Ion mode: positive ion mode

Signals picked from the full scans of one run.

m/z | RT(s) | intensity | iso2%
478.450 | 941 | 1.7e1 | -
578.569 | 942 | 6.7e1 | -
524.523 | 942 | 5.8e1 | -
617.583 | 942 | 2.3e1 | -
586.549 | 942 | 2.2e1 | -
558.493 | 942 | 1.7e1 | -
629.178 | 942 | 1.4e1 | -
606.591 | 942 | 5.9e1 | -
608.615 | 942 | 5.1e1 | -
602.561 | 942 | 4.8e1 | -
596.617 | 942 | 4.7e1 | -
539.542 | 942 | 3.9e1 | -
662.665 | 942 | 3.3e1 | -
581.595 | 942 | 3.0e1 | -
520.493 | 942 | 3.0e1 | -
661.647 | 942 | 1.7e1 | -
508.276 | 943 | 5.2e1 | -
546.512 | 943 | 3.3e1 | -
527.533 | 943 | 1.9e1 | -
568.577 | 943 | 6.0e1 | -
763.451 | 943 | 4.4e1 | -
593.574 | 943 | 4.0e1 | -
551.531 | 943 | 3.3e1 | -
684.656 | 943 | 2.5e1 | -
494.474 | 943 | 2.5e1 | -
587.536 | 943 | 2.2e1 | -
576.553 | 944 | 6.3e1 | -
648.647 | 944 | 5.4e1 | -
485.292 | 944 | 3.3e1 | -
496.486 | 944 | 3.1e1 | -
615.577 | 944 | 1.9e1 | -
663.678 | 944 | 1.8e1 | -
841.527 | 944 | 6.6e1 | -
554.567 | 944 | 5.7e1 | -
619.599 | 944 | 3.6e1 | -
842.545 | 944 | 3.3e1 | -
142.990 | 944 | 2.1e1 | -
544.497 | 944 | 1.8e1 | -
597.510 | 944 | 1.4e1 | -
510.507 | 945 | 4.4e1 | -
624.633 | 945 | 4.3e1 | -
529.258 | 945 | 3.5e1 | -
786.504 | 945 | 2.8e1 | -
528.560 | 945 | 2.3e1 | -
542.215 | 945 | 1.5e1 | -
664.661 | 945 | 3.4e1 | -
537.529 | 945 | 3.1e1 | -
553.548 | 945 | 3.1e1 | -
623.633 | 945 | 3.1e1 | -
102.131 | 945 | 2.2e1 | -
787.519 | 945 | 2.0e1 | -
513.531 | 945 | 1.5e1 | -
696.654 | 945 | 1.4e1 | -
650.663 | 946 | 5.0e1 | -
614.561 | 946 | 4.7e1 | -
662.661 | 946 | 4.5e1 | -
574.540 | 946 | 4.2e1 | -
607.602 | 946 | 3.6e1 | -
678.665 | 946 | 3.2e1 | -
561.518 | 946 | 2.9e1 | -
728.703 | 946 | 1.4e1 | -
565.550 | 946 | 3.9e1 | -
658.625 | 946 | 3.7e1 | -
600.551 | 946 | 3.5e1 | -
619.608 | 946 | 3.3e1 | -
482.470 | 946 | 2.2e1 | -
447.261 | 946 | 2.0e1 | -
354.207 | 947 | 4.4e1 | -
660.637 | 947 | 3.6e1 | -
688.671 | 947 | 2.8e1 | -
647.630 | 947 | 2.6e1 | -
718.710 | 947 | 2.3e1 | -
101.009 | 947 | 2.1e1 | -
493.254 | 947 | 1.9e1 | -
548.521 | 947 | 4.7e1 | -
186.984 | 947 | 3.5e1 | -
142.995 | 947 | 2.1e1 | -
495.475 | 947 | 2.1e1 | -
599.518 | 947 | 2.0e1 | -
593.594 | 948 | 3.7e1 | -
609.615 | 948 | 3.6e1 | -
631.595 | 948 | 3.5e1 | -
339.349 | 948 | 2.5e1 | -
629.581 | 948 | 2.1e1 | -
671.619 | 948 | 1.8e1 | -
564.552 | 948 | 6.8e1 | -
604.584 | 948 | 6.3e1 | -
632.618 | 948 | 5.0e1 | -
579.574 | 948 | 4.6e1 | -
628.587 | 948 | 3.8e1 | -
223.993 | 948 | 2.7e1 | -
532.486 | 948 | 2.5e1 | -
928.266 | 948 | 1.6e1 | -
557.596 | 948 | 1.3e1 | -
536.524 | 949 | 5.8e1 | -
606.605 | 949 | 5.7e1 | -
644.618 | 949 | 4.0e1 | -
609.626 | 949 | 3.1e1 | -
467.280 | 949 | 2.9e1 | -
535.505 | 949 | 2.4e1 | -
101.013 | 949 | 1.8e1 | -
730.731 | 949 | 1.5e1 | -
588.554 | 949 | 4.8e1 | -
617.572 | 949 | 3.3e1 | -
635.633 | 949 | 2.9e1 | -
184.992 | 950 | 5.6e1 | -
568.586 | 950 | 5.3e1 | -
646.629 | 950 | 5.3e1 | -
660.649 | 950 | 4.7e1 | -
595.594 | 950 | 3.4e1 | -
663.670 | 950 | 2.4e1 | -
149.030 | 950 | 1.5e1 | -
622.632 | 950 | 5.8e1 | -
562.543 | 950 | 5.5e1 | -
676.676 | 950 | 3.5e1 | -
146.985 | 950 | 3.3e1 | -
678.676 | 950 | 3.2e1 | -
563.539 | 950 | 3.2e1 | -
589.562 | 950 | 3.0e1 | -
337.276 | 950 | 2.9e1 | -
601.546 | 950 | 2.9e1 | -
484.491 | 950 | 2.1e1 | -
571.618 | 950 | 1.4e1 | -
754.706 | 950 | 1.2e1 | -
550.541 | 951 | 6.8e1 | -
597.622 | 951 | 2.8e1 | -
542.566 | 951 | 2.2e1 | -
927.252 | 951 | 2.0e1 | -
391.286 | 951 | 1.6e1 | -
636.650 | 951 | 5.2e1 | -
526.535 | 951 | 4.6e1 | -
549.521 | 951 | 2.5e1 | -
700.692 | 951 | 2.1e1 | -
511.505 | 951 | 2.0e1 | -
165.995 | 951 | 1.3e1 | -
608.615 | 952 | 6.4e1 | -
602.561 | 952 | 4.7e1 | -
113.017 | 952 | 4.6e1 | -
522.508 | 952 | 4.2e1 | -
182.968 | 952 | 4.1e1 | -
245.887 | 952 | 2.8e1 | -
506.468 | 952 | 2.7e1 | -
613.545 | 952 | 2.7e1 | -
569.589 | 952 | 2.4e1 | -
550.536 | 952 | 5.9e1 | -
624.631 | 952 | 4.8e1 | -
630.608 | 952 | 3.9e1 | -
546.505 | 952 | 2.9e1 | -
714.693 | 952 | 2.4e1 | -
716.711 | 952 | 2.1e1 | -
632.609 | 953 | 5.5e1 | -
605.585 | 953 | 4.1e1 | -
633.613 | 953 | 3.7e1 | -
642.591 | 953 | 3.0e1 | -
575.529 | 953 | 2.9e1 | -
559.494 | 953 | 1.5e1 | -
624.646 | 953 | 5.2e1 | -
687.653 | 953 | 2.1e1 | -
482.472 | 953 | 2.0e1 | -
618.596 | 954 | 6.0e1 | -
644.610 | 954 | 4.4e1 | -
678.688 | 954 | 3.9e1 | -
682.629 | 954 | 1.9e1 | -
594.592 | 954 | 6.8e1 | -
243.892 | 954 | 5.0e1 | -
638.658 | 954 | 4.4e1 | -
560.522 | 954 | 4.2e1 | -
496.487 | 954 | 3.5e1 | -
551.541 | 954 | 3.2e1 | -
565.564 | 954 | 3.2e1 | -
471.254 | 954 | 2.6e1 | -
542.549 | 954 | 2.5e1 | -
541.561 | 954 | 2.1e1 | -
599.541 | 954 | 2.0e1 | -
184.988 | 955 | 6.2e1 | -
338.344 | 955 | 6.1e1 | -
582.594 | 955 | 5.9e1 | -
102.131 | 955 | 2.8e1 | -
673.638 | 955 | 1.8e1 | -
541.195 | 955 | 1.4e1 | -
538.540 | 955 | 5.9e1 | -
574.536 | 955 | 4.5e1 | -
534.503 | 955 | 4.0e1 | -
553.555 | 955 | 3.9e1 | -
141.986 | 955 | 3.9e1 | -
539.534 | 955 | 2.6e1 | -
629.577 | 955 | 2.5e1 | -
641.582 | 955 | 2.1e1 | -
701.671 | 955 | 1.6e1 | -
638.647 | 956 | 5.0e1 | -
617.583 | 956 | 4.3e1 | -
589.552 | 956 | 3.4e1 | -
561.512 | 956 | 2.6e1 | -
138.982 | 956 | 1.8e1 | -
676.672 | 956 | 4.8e1 | -
526.545 | 956 | 3.6e1 | -
652.669 | 956 | 3.6e1 | -
591.570 | 956 | 3.5e1 | -
498.504 | 956 | 2.5e1 | -
529.262 | 956 | 2.2e1 | -
610.633 | 957 | 5.4e1 | -
660.644 | 957 | 4.1e1 | -
545.495 | 957 | 2.5e1 | -
675.664 | 957 | 2.1e1 | -
629.200 | 957 | 1.6e1 | -
568.582 | 957 | 6.6e1 | -
610.622 | 957 | 6.2e1 | -
565.553 | 957 | 4.4e1 | -
512.518 | 957 | 3.8e1 | -
544.497 | 957 | 2.9e1 | -
677.664 | 957 | 2.1e1 | -
313.281 | 958 | 6.1e1 | -
593.586 | 958 | 4.8e1 | -
511.501 | 958 | 1.7e1 | -
507.477 | 958 | 1.6e1 | -
527.428 | 958 | 1.4e1 | -
622.634 | 958 | 6.5e1 | -
662.663 | 958 | 4.9e1 | -
649.651 | 958 | 3.0e1 | -
494.484 | 958 | 3.0e1 | -
720.753 | 958 | 2.0e1 | -
284.922 | 958 | 1.9e1 | -
500.523 | 958 | 1.2e1 | -
595.605 | 959 | 4.1e1 | -
666.682 | 959 | 3.7e1 | -
637.645 | 959 | 3.3e1 | -
546.515 | 959 | 3.3e1 | -
146.980 | 959 | 2.9e1 | -
101.510 | 959 | 1.4e1 | -
614.569 | 959 | 3.7e1 | -
702.689 | 959 | 3.4e1 | -
406.346 | 959 | 3.3e1 | -
560.515 | 959 | 3.3e1 | -
714.683 | 959 | 1.9e1 | -
557.495 | 959 | 1.4e1 | -
250.184 | 960 | 6.7e1 | -
648.646 | 960 | 6.3e1 | -
602.573 | 960 | 5.3e1 | -
540.557 | 960 | 5.1e1 | -
186.989 | 960 | 2.9e1 | -
547.495 | 960 | 2.2e1 | -
532.492 | 960 | 2.2e1 | -
681.712 | 960 | 1.6e1 | -
273.181 | 960 | 1.5e1 | -
564.558 | 960 | 6.7e1 | -
228.200 | 960 | 6.0e1 | -
524.527 | 960 | 5.1e1 | -
658.625 | 960 | 3.5e1 | -
688.666 | 960 | 3.2e1 | -
572.522 | 960 | 2.8e1 | -
702.706 | 960 | 2.7e1 | -
186.985 | 960 | 2.6e1 | -
657.620 | 960 | 2.2e1 | -
615.556 | 960 | 2.0e1 | -
112.522 | 960 | 2.0e1 | -
509.489 | 960 | 2.0e1 | -
584.512 | 960 | 1.7e1 | -
562.538 | 961 | 5.4e1 | -
146.984 | 961 | 4.3e1 | -
310.739 | 961 | 4.2e1 | -
471.260 | 961 | 3.3e1 | -
368.303 | 961 | 2.8e1 | -
643.600 | 961 | 2.5e1 | -
145.961 | 961 | 2.4e1 | -
597.630 | 961 | 2.2e1 | -
685.656 | 961 | 2.0e1 | -
506.476 | 961 | 1.9e1 | -
636.645 | 961 | 6.2e1 | -
582.603 | 961 | 6.0e1 | -
184.991 | 961 | 5.2e1 | -
596.615 | 961 | 5.2e1 | -
581.592 | 961 | 4.6e1 | -
607.599 | 961 | 4.2e1 | -
644.622 | 961 | 3.8e1 | -
539.535 | 961 | 3.2e1 | -
222.151 | 962 | 6.4e1 | -
574.547 | 962 | 4.2e1 | -
600.555 | 962 | 4.1e1 | -
652.678 | 962 | 3.3e1 | -
103.959 | 962 | 2.5e1 | -
558.523 | 962 | 1.8e1 | -
507.277 | 962 | 6.5e1 | -
664.676 | 962 | 4.4e1 | -
603.567 | 962 | 3.2e1 | -
692.709 | 962 | 2.8e1 | -
492.466 | 962 | 1.8e1 | -
621.618 | 963 | 5.0e1 | -
674.666 | 963 | 3.7e1 | -
563.535 | 963 | 3.0e1 | -
537.518 | 963 | 2.5e1 | -
720.718 | 963 | 2.2e1 | -
551.527 | 964 | 3.9e1 | -
563.544 | 964 | 3.2e1 | -
542.563 | 964 | 2.5e1 | -
590.570 | 964 | 6.5e1 | -
510.506 | 964 | 4.2e1 | -
609.615 | 964 | 4.2e1 | -
633.621 | 964 | 3.6e1 | -
512.528 | 964 | 3.4e1 | -
612.634 | 964 | 3.0e1 | -
631.592 | 964 | 2.8e1 | -
646.624 | 965 | 5.2e1 | -
538.531 | 965 | 4.7e1 | -
678.671 | 965 | 3.9e1 | -
549.530 | 965 | 3.0e1 | -
556.585 | 965 | 2.8e1 | -
284.911 | 965 | 1.3e1 | -
564.549 | 965 | 6.9e1 | -
649.644 | 965 | 3.5e1 | -
732.724 | 965 | 1.6e1 | -
101.010 | 965 | 1.4e1 | -
638.660 | 966 | 4.4e1 | -
243.891 | 966 | 3.9e1 | -
660.648 | 966 | 3.8e1 | -
583.607 | 966 | 3.1e1 | -
680.705 | 966 | 2.6e1 | -
103.961 | 966 | 2.5e1 | -
530.457 | 966 | 1.9e1 | -
217.113 | 966 | 1.6e1 | -
571.507 | 966 | 1.4e1 | -
634.630 | 966 | 6.3e1 | -
630.609 | 966 | 4.4e1 | -
611.632 | 966 | 3.3e1 | -
702.688 | 966 | 2.9e1 | -
531.461 | 966 | 2.3e1 | -
145.960 | 966 | 2.3e1 | -
528.538 | 966 | 2.2e1 | -
618.606 | 967 | 5.8e1 | -
550.540 | 967 | 5.6e1 | -
548.516 | 967 | 4.5e1 | -
652.668 | 967 | 4.1e1 | -
575.528 | 967 | 3.2e1 | -
569.586 | 967 | 3.0e1 | -
537.528 | 967 | 2.8e1 | -
182.967 | 967 | 2.7e1 | -
677.679 | 967 | 2.5e1 | -
525.535 | 967 | 2.4e1 | -
710.662 | 967 | 1.6e1 | -
716.202 | 967 | 1.4e1 | -
756.710 | 967 | 1.3e1 | -
662.650 | 967 | 5.0e1 | -
577.554 | 967 | 3.9e1 | -
601.545 | 967 | 3.1e1 | -
572.515 | 967 | 3.1e1 | -
136.025 | 967 | 2.9e1 | -
688.677 | 967 | 2.8e1 | -
682.621 | 967 | 1.8e1 | -
576.562 | 968 | 5.6e1 | -
637.638 | 968 | 3.3e1 | -
112.521 | 968 | 1.9e1 | -
557.483 | 968 | 1.5e1 | -
568.584 | 968 | 5.9e1 | -
524.519 | 968 | 4.6e1 | -
656.626 | 968 | 3.1e1 | -
729.713 | 968 | 1.6e1 | -
596.606 | 969 | 5.3e1 | -
658.617 | 969 | 4.2e1 | -
678.693 | 969 | 4.0e1 | -
520.499 | 969 | 3.3e1 | -
686.674 | 969 | 2.4e1 | -
470.474 | 969 | 1.4e1 | -
529.261 | 969 | 1.2e1 | -
614.577 | 969 | 3.5e1 | -
690.686 | 969 | 3.3e1 | -
509.488 | 969 | 2.3e1 | -
673.649 | 969 | 1.8e1 | -
284.301 | 969 | 1.5e1 | -
567.568 | 970 | 4.6e1 | -
619.597 | 970 | 3.7e1 | -
629.591 | 970 | 2.7e1 | -
584.617 | 970 | 2.5e1 | -
113.017 | 970 | 2.1e1 | -
638.657 | 970 | 4.3e1 | -
624.649 | 970 | 4.2e1 | -
250.183 | 970 | 3.9e1 | -
647.641 | 970 | 2.8e1 | -
284.189 | 970 | 2.7e1 | -
506.477 | 970 | 2.2e1 | -
268.228 | 971 | 4.3e1 | -
686.659 | 971 | 3.9e1 | -
644.614 | 971 | 3.6e1 | -
358.315 | 971 | 2.2e1 | -
605.584 | 971 | 4.4e1 | -
663.660 | 971 | 2.9e1 | -
706.729 | 971 | 2.0e1 | -
670.643 | 971 | 1.9e1 | -
240.232 | 971 | 1.5e1 | -
650.654 | 972 | 5.9e1 | -
550.534 | 972 | 5.5e1 | -
538.538 | 972 | 5.2e1 | -
664.675 | 972 | 4.3e1 | -
609.614 | 972 | 3.8e1 | -
561.509 | 972 | 2.5e1 | -
671.634 | 972 | 2.3e1 | -
273.172 | 972 | 2.3e1 | -
582.595 | 972 | 6.3e1 | -
554.567 | 972 | 5.5e1 | -
593.580 | 972 | 4.7e1 | -
633.620 | 972 | 4.3e1 | -
623.620 | 972 | 3.8e1 | -
